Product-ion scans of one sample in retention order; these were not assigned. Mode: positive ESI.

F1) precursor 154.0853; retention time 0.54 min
154.0823 | 34
152.0325 | 22
142.9690 | 11
140.9768 | 22
137.0214 | 11
136.0803 | 15
136.0150 | 62
134.9917 | 17
128.0419 | 10
126.0940 | 9
126.0458 | 17
110.0368 | 100

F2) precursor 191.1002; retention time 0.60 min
171.9965 | 9
167.9760 | 5
145.1072 | 24
144.1038 | 100
143.0006 | 9
125.9875 | 7

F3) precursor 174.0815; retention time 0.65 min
174.0823 | 100
172.1740 | 29
162.9270 | 36
132.8941 | 25
124.9912 | 22

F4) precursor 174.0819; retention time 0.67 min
174.0798 | 100
167.0816 | 20
164.0293 | 27
146.9640 | 25
137.9618 | 26
117.9344 | 21

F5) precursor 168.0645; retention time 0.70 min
168.0633 | 100
151.0929 | 17
143.9966 | 14
135.0818 | 12
133.0730 | 6
132.9518 | 6
125.9870 | 14
125.0733 | 7
116.9657 | 10
84.9596 | 7
79.9524 | 8

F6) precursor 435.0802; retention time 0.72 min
427.0538 | 7
403.4013 | 8
348.8151 | 6
321.0511 | 37
303.0373 | 100
302.9047 | 5
291.0692 | 8
287.1258 | 7
283.2659 | 6
232.1279 | 7
225.0295 | 5
214.8867 | 7
207.0246 | 6
207.0030 | 8
189.0065 | 16
181.1582 | 7
170.9941 | 19
152.9866 | 14

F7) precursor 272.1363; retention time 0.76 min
272.1341 | 100
270.0984 | 8
269.0875 | 9
263.0475 | 8
230.0291 | 10
229.1271 | 27
213.1082 | 15
212.1043 | 59
189.0063 | 17
180.8799 | 8
167.9755 | 9
167.0992 | 7
166.0990 | 31
155.0224 | 8
152.9878 | 12
140.0439 | 12
137.0709 | 6
89.9437 | 9

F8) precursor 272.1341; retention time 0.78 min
272.1345 | 100
255.1061 | 7
249.9770 | 10
229.1235 | 19
213.1059 | 28
212.1033 | 94
197.0444 | 10
186.1186 | 12
184.1111 | 12
177.0179 | 7
171.0050 | 9
168.1144 | 9
166.0972 | 23
145.9678 | 9
140.0541 | 10
137.0744 | 7
124.0765 | 7
114.0319 | 8

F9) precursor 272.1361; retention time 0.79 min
272.1339 | 100
255.1127 | 8
252.9926 | 16
250.0043 | 12
232.9771 | 6
231.9832 | 12
230.0334 | 6
229.1284 | 15
226.1360 | 6
213.1085 | 10
212.1038 | 61
194.0885 | 5
189.0101 | 8
170.9928 | 20
166.1010 | 22
163.1165 | 7
159.0083 | 5
97.0298 | 6

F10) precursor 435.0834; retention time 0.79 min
423.9859 | 10
389.8259 | 11
387.9348 | 7
322.0515 | 18
321.0495 | 100
305.0126 | 8
303.0385 | 90
291.1924 | 9
213.0778 | 8
207.0208 | 30
203.0239 | 8
192.8852 | 7
189.0078 | 60
172.0016 | 18
170.9961 | 57
152.9856 | 8
138.0530 | 7
85.0303 | 10

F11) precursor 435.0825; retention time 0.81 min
371.1895 | 6
323.0573 | 6
321.0462 | 42
304.0423 | 5
303.0426 | 100
297.0807 | 5
296.2819 | 6
285.9507 | 5
282.8872 | 6
271.1352 | 6
270.9339 | 5
207.0177 | 10
189.0077 | 22
188.0953 | 5
176.1050 | 7
174.1902 | 6
170.9978 | 23
97.0288 | 7

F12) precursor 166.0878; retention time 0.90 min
166.0854 | 38
149.0608 | 5
146.9369 | 3
141.0681 | 5
125.9840 | 5
124.0852 | 10
123.0903 | 5
121.0845 | 21
120.0816 | 100
109.1028 | 4
103.0554 | 4
84.9617 | 11

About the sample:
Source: Homo sapiens
MS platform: maXis
Study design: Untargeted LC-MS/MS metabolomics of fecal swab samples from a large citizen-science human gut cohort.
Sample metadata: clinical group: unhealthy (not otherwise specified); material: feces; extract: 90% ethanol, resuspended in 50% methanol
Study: AmericanGut3K dataset
Tags: Fecal
